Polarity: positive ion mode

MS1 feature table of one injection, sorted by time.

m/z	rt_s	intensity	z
182.199	1034	2.9e1	-
522.511	1034	2.5e1	-
559.493	1034	2.0e1	-
229.142	1034	1.4e1	-
466.444	1034	1.4e1	-
717.603	1034	1.3e1	-
555.464	1034	1.1e1	-
610.629	1035	3.8e1	-
689.679	1035	2.4e1	-
217.106	1035	2.2e1	-
709.603	1035	1.0e1	-
124.093	1035	8.1e0	-
692.699	1035	3.6e1	-
391.301	1035	2.3e1	-
408.379	1035	1.0e1	-
557.580	1035	6.6e0	-
659.638	1036	2.6e1	-
684.638	1036	2.2e1	-
438.385	1036	1.4e1	-
595.586	1036	3.2e1	-
581.586	1036	3.2e1	-
265.973	1036	3.2e1	-
640.606	1036	3.1e1	-
665.684	1036	2.2e1	-
484.489	1036	1.2e1	-
733.651	1036	1.1e1	-
672.642	1037	2.6e1	-
215.130	1037	1.9e1	-
717.692	1037	1.1e1	-
393.307	1037	1.1e1	-
586.521	1037	2.6e1	-
587.533	1037	2.1e1	-
555.584	1037	1.7e1	-
521.485	1037	1.5e1	-
602.567	1038	3.8e1	-
696.666	1038	2.7e1	-
617.588	1038	2.0e1	-
599.523	1038	1.4e1	-
105.956	1038	1.1e1	-
562.528	1038	3.6e1	-
720.711	1038	3.3e1	-
547.495	1038	2.8e1	-
149.932	1038	1.6e1	-
304.986	1038	1.1e1	-
631.593	1039	3.2e1	-
615.566	1039	2.7e1	-
537.520	1039	2.5e1	-
520.490	1039	2.3e1	-
523.498	1039	2.0e1	-
577.553	1039	3.3e1	-
226.961	1039	2.5e1	-
629.570	1040	3.0e1	-
355.288	1040	2.5e1	-
651.659	1040	2.4e1	-
519.467	1040	2.0e1	-
573.506	1040	1.7e1	-
542.561	1040	1.6e1	-
754.692	1040	8.1e0	-
593.579	1040	3.5e1	-
690.695	1040	2.5e1	-
112.092	1040	1.5e1	-
414.277	1040	1.1e1	-
649.637	1041	3.7e1	-
635.640	1041	3.4e1	-
546.502	1041	2.4e1	-
688.679	1041	2.4e1	-
657.614	1041	2.3e1	-
579.562	1041	3.4e1	-
703.702	1041	1.3e1	-
611.645	1041	1.2e1	-
450.398	1041	6.1e0	-
678.672	1042	3.8e1	-
588.548	1042	3.1e1	-
560.519	1042	2.5e1	-
103.960	1042	2.3e1	-
572.519	1042	2.1e1	-
658.519	1042	1.7e1	-
509.480	1042	1.5e1	-
149.025	1042	1.0e1	-
538.538	1042	3.9e1	-
644.616	1042	3.5e1	-
666.679	1042	2.7e1	-
129.989	1042	2.0e1	-
331.224	1042	1.3e1	-
630.595	1043	3.8e1	-
692.691	1043	3.7e1	-
508.483	1043	2.0e1	-
740.757	1043	1.3e1	-
576.546	1043	3.6e1	-
537.516	1043	2.2e1	-
561.517	1044	2.5e1	-
708.677	1044	2.2e1	-
653.574	1044	1.8e1	-
616.586	1044	3.6e1	-
492.442	1044	1.1e1	-
493.452	1044	8.1e0	-
182.192	1045	3.3e1	-
549.521	1045	2.4e1	-
546.511	1045	2.1e1	-
671.638	1045	1.6e1	-
124.087	1045	1.4e1	-
646.628	1045	3.6e1	-
593.574	1045	3.6e1	-
217.107	1045	2.8e1	-
651.648	1045	2.6e1	-
539.539	1045	2.3e1	-
684.662	1045	2.0e1	-
102.092	1045	1.9e1	-
173.075	1045	9.1e0	-
728.699	1046	1.7e1	-
647.616	1046	3.7e1	-
690.688	1046	2.9e1	-
535.494	1046	2.3e1	-
540.558	1047	3.6e1	-
629.581	1047	2.8e1	-
561.506	1047	2.4e1	-
597.606	1047	2.4e1	-
707.486	1047	1.4e1	-
772.743	1047	1.1e1	-
359.247	1047	1.0e1	-
577.558	1047	3.4e1	-
553.550	1047	2.4e1	-
714.682	1047	1.9e1	-
511.511	1047	1.5e1	-
112.087	1047	1.3e1	-
601.531	1048	2.6e1	-
700.678	1048	2.0e1	-
149.028	1048	7.5e0	-
660.642	1048	3.9e1	-
576.555	1048	3.7e1	-
579.558	1048	2.7e1	-
659.620	1048	2.3e1	-
339.350	1048	2.2e1	-
251.193	1049	1.1e1	-
536.522	1049	3.3e1	-
647.630	1049	2.9e1	-
682.634	1049	2.5e1	-
147.934	1049	1.1e1	-
560.521	1050	3.1e1	-
688.665	1050	3.1e1	-
591.572	1050	3.0e1	-
549.513	1050	2.4e1	-
217.110	1050	2.4e1	-
569.587	1050	1.9e1	-
355.283	1050	1.3e1	-
136.025	1050	7.3e0	-
603.564	1051	3.0e1	-
547.498	1051	2.7e1	-
732.708	1051	2.4e1	-
686.658	1051	2.3e1	-
716.701	1051	2.1e1	-
525.527	1051	1.8e1	-
726.692	1051	1.5e1	-
699.645	1051	1.0e1	-
157.088	1051	9.1e0	-
573.520	1051	2.4e1	-
651.682	1051	2.2e1	-
629.584	1051	2.1e1	-
454.450	1051	6.8e0	-
602.564	1052	3.9e1	-
590.566	1052	3.9e1	-
704.705	1052	3.3e1	-
616.589	1052	2.7e1	-
600.558	1052	2.6e1	-
583.598	1052	1.7e1	-
645.609	1052	3.5e1	-
609.614	1052	3.3e1	-
563.528	1052	2.9e1	-
702.676	1052	2.9e1	-
675.653	1052	2.7e1	-
406.332	1052	1.8e1	-
147.939	1052	9.1e0	-
558.508	1053	1.7e1	-
539.523	1053	1.7e1	-
729.663	1053	1.2e1	-
778.749	1053	1.0e1	-
112.090	1053	1.7e1	-
562.542	1054	3.7e1	-
566.569	1054	3.4e1	-
638.661	1054	3.3e1	-
201.236	1054	2.7e1	-
533.488	1054	1.5e1	-
507.465	1054	1.5e1	-
197.973	1054	8.1e0	-
605.579	1054	3.5e1	-
510.505	1054	2.5e1	-
406.345	1055	1.6e1	-
484.480	1055	1.4e1	-
512.521	1055	1.9e1	-
539.516	1055	1.8e1	-
511.516	1055	1.3e1	-
741.671	1055	1.1e1	-
770.714	1055	1.0e1	-
173.088	1055	9.1e0	-
674.659	1056	3.2e1	-
462.875	1056	1.1e1	-
469.933	1056	3.2e1	-
102.093	1056	2.3e1	-
614.543	1056	2.2e1	-
627.568	1056	2.1e1	-
760.717	1056	1.1e1	-
145.990	1057	2.7e1	-
625.640	1057	2.4e1	-
736.696	1057	2.1e1	-
304.975	1057	1.9e1	-
232.023	1057	1.1e1	-
529.452	1057	9.3e0	-
503.425	1057	8.1e0	-
576.554	1057	3.9e1	-
564.559	1057	3.7e1	-
683.639	1057	2.4e1	-
802.806	1057	2.3e1	-
559.506	1057	1.9e1	-
359.239	1057	1.5e1	-
393.314	1057	1.3e1	-
770.858	1058	2.6e1	-
555.567	1058	1.7e1	-
508.481	1058	1.7e1	-
616.574	1058	3.6e1	-
668.637	1058	3.5e1	-
637.658	1058	2.8e1	-
546.500	1058	2.5e1	-
902.760	1058	1.2e1	-
734.786	1059	3.8e1	-
588.558	1059	3.3e1	-
728.713	1059	2.4e1	-
691.595	1059	1.7e1	-
507.469	1059	1.5e1	-
252.881	1059	1.2e1	-
602.575	1059	3.8e1	-
595.589	1059	3.7e1	-
560.536	1059	2.2e1	-
730.679	1059	2.2e1	-
938.789	1059	1.8e1	-
802.789	1060	2.4e1	-
838.845	1060	2.0e1	-
758.672	1060	1.1e1	-
837.707	1060	1.0e1	-
607.595	1060	3.4e1	-
469.929	1060	3.3e1	-
129.989	1060	3.1e1	-
536.521	1060	2.8e1	-
702.851	1060	2.5e1	-
657.614	1061	2.7e1	-
614.569	1061	2.3e1	-
748.736	1061	1.6e1	-
548.525	1061	2.7e1	-
585.517	1061	2.4e1	-
520.486	1061	1.8e1	-
490.437	1061	1.1e1	-
566.894	1062	3.6e1	-
587.519	1062	3.4e1	-
601.536	1062	3.2e1	-
688.678	1062	2.7e1	-
401.948	1062	2.5e1	-
683.630	1062	1.7e1	-
124.089	1062	1.1e1	-
588.551	1062	3.6e1	-
550.533	1062	3.5e1	-
535.505	1062	2.3e1	-
584.616	1062	1.7e1	-
544.493	1062	1.5e1	-
393.320	1062	1.2e1	-
601.552	1063	3.4e1	-
526.543	1063	3.2e1	-
129.994	1063	3.1e1	-
462.858	1063	1.4e1	-
569.487	1063	1.3e1	-
544.460	1063	1.2e1	-
579.570	1063	3.8e1	-
497.508	1063	1.1e1	-
644.609	1064	3.8e1	-
635.632	1064	3.4e1	-
574.522	1064	3.4e1	-
558.501	1064	1.4e1	-
773.810	1064	9.1e0	-
491.436	1064	7.1e0	-
637.645	1064	3.6e1	-
561.523	1064	3.1e1	-
563.530	1064	3.1e1	-
567.569	1064	3.1e1	-
492.465	1064	1.1e1	-
188.964	1064	5.1e0	-
577.550	1065	3.6e1	-
616.585	1065	3.5e1	-
621.635	1065	3.1e1	-
551.534	1065	3.1e1	-
560.524	1065	2.8e1	-
613.543	1065	2.5e1	-
533.475	1065	2.0e1	-
406.341	1065	1.6e1	-
572.516	1065	1.9e1	-
149.939	1065	1.3e1	-
841.814	1065	9.5e0	-
835.743	1065	7.1e0	-
678.682	1066	3.9e1	-
603.564	1066	3.6e1	-
273.174	1066	3.6e1	-
589.549	1066	2.9e1	-
489.419	1066	1.0e1	-
626.673	1067	2.2e1	-
250.186	1067	1.3e1	-
217.109	1067	2.5e1	-
170.100	1067	1.4e1	-
530.484	1067	9.1e0	-
339.348	1068	1.5e1	-
435.819	1069	3.9e1	-
703.602	1069	1.7e1	-
215.896	1070	2.4e1	-
130.010	1071	1.4e1	-
212.887	1072	1.4e1	-
474.755	1072	8.8e0	-
374.787	1072	2.0e1	-
196.001	1072	1.6e1	-
283.915	1073	3.0e1	-
544.661	1073	1.5e1	-
293.861	1074	2.8e1	-
214.890	1074	1.7e1	-
371.824	1074	1.7e1	-
129.957	1074	1.5e1	-
526.708	1074	6.1e0	-
255.922	1074	1.4e1	-
163.994	1075	2.0e1	-
153.990	1075	1.6e1	-
144.990	1075	2.0e1	-
176.975	1075	1.9e1	-
217.862	1075	1.8e1	-
199.992	1076	2.9e1	-
187.959	1076	2.2e1	-
148.474	1076	1.3e1	-
102.017	1076	1.2e1	-
451.786	1077	2.1e1	-
109.024	1077	2.6e1	-
129.955	1077	1.5e1	-
125.474	1077	9.1e0	-
105.962	1077	9.1e0	-
108.965	1077	8.1e0	-
112.523	1077	7.4e0	-
512.832	1078	3.3e1	-
671.634	1078	1.2e1	-
100.020	1078	6.1e0	-
494.815	1078	3.7e1	-
126.958	1078	1.6e1	-
136.467	1078	1.6e1	-
239.893	1078	1.5e1	-
321.892	1078	9.1e0	-
195.998	1078	8.1e0	-
256.891	1079	2.6e1	-
131.974	1079	2.4e1	-
305.903	1079	1.7e1	-
137.998	1079	1.5e1	-
148.977	1079	1.3e1	-
103.957	1079	7.1e0	-
145.934	1080	3.7e1	-
110.522	1080	3.5e1	-
480.723	1080	3.1e1	-
121.962	1080	6.1e0	-
134.474	1080	6.1e0	-
184.995	1080	2.8e1	-
361.803	1080	1.7e1	-
291.867	1080	1.2e1	-
414.746	1080	8.1e0	-
151.956	1081	1.5e1	-
158.012	1081	1.1e1	-
247.955	1081	7.1e0	-
141.004	1081	1.3e1	-
598.650	1081	8.1e0	-
260.876	1082	2.5e1	-
199.990	1082	1.1e1	-
289.898	1082	1.0e1	-
365.786	1082	1.0e1	-
176.968	1082	9.6e0	-
262.867	1083	2.2e1	-
140.998	1083	1.6e1	-
364.798	1083	1.3e1	-
238.380	1083	1.3e1	-
137.966	1083	7.1e0	-
127.459	1084	1.2e1	-
125.965	1084	1.0e1	-
479.742	1084	7.1e0	-
130.005	1084	8.1e0	-
319.813	1084	3.1e0	-
156.974	1085	3.1e1	-
244.871	1085	2.9e1	-
581.636	1085	8.1e0	-
464.710	1085	6.1e0	-
263.871	1085	3.6e1	-
276.903	1085	2.7e1	-
264.869	1085	1.3e1	-
183.991	1086	2.0e1	-
361.806	1086	1.8e1	-
217.869	1086	2.1e1	-
185.982	1086	1.2e1	-
122.966	1086	9.1e0	-
204.975	1086	5.1e0	-
478.737	1087	1.3e1	-
247.946	1087	6.1e0	-
357.311	1087	6.1e0	-
155.998	1087	1.5e1	-
193.926	1087	8.6e0	-
